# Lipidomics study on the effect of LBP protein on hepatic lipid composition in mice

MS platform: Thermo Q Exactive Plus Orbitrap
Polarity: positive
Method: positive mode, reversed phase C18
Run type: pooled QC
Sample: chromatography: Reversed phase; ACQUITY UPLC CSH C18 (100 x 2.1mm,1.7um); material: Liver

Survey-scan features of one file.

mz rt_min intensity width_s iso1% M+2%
899.7015 15.26 9.5e5 9 - -
282.2785 15.26 8.9e5 10 - -
852.7056 15.28 1.1e7 6 46 -
795.6464 15.28 1.9e6 14 51 -
634.5402 15.28 1.6e6 32 59 -
954.7517 15.32 1.4e7 4 66 -
545.4555 15.32 2.9e6 12 36 -
939.6832 15.32 2.6e6 6 - -
1520.0370 15.32 1.8e6 13 - -
358.3670 15.32 1.4e6 19 - -
1002.8471 15.34 1.6e7 8 61 -
923.7069 15.34 1.2e7 8 61 22
988.8331 15.34 1.2e7 13 - -
910.7899 15.34 5.7e6 4 67 -
918.8601 15.34 5.0e6 12 - -
925.8000 15.34 4.7e6 25 - -
990.8411 15.34 3.6e6 4 - -
845.6638 15.34 3.5e6 5 63 -
949.7954 15.34 3.0e6 13 - -
210.1733 15.34 3.0e6 5 - -
981.7728 15.34 2.6e6 7 77 -
960.7933 15.34 2.6e6 10 - -
495.4401 15.34 2.3e6 4 - -
230.1865 15.34 1.9e6 12 - -
210.4243 15.34 1.7e6 5 - -
210.1791 15.34 1.7e6 12 - -
337.2727 15.34 1.5e6 25 - -
517.4249 15.34 1.2e6 5 - -
973.7250 15.35 8.1e6 5 71 29
242.1883 15.35 6.2e6 5 - -
1022.8137 15.35 5.5e6 5 71 -
242.4392 15.35 4.6e6 5 - -
882.7467 15.35 4.2e6 19 61 -
959.7793 15.35 2.6e6 13 - -
242.4468 15.35 2.2e6 6 - -
621.4872 15.35 2.0e6 12 - -
1010.8031 15.35 1.7e6 4 - -
872.6802 15.35 1.7e6 15 - -
860.7292 15.37 9.5e6 6 60 -
864.7626 15.37 8.0e6 7 60 -
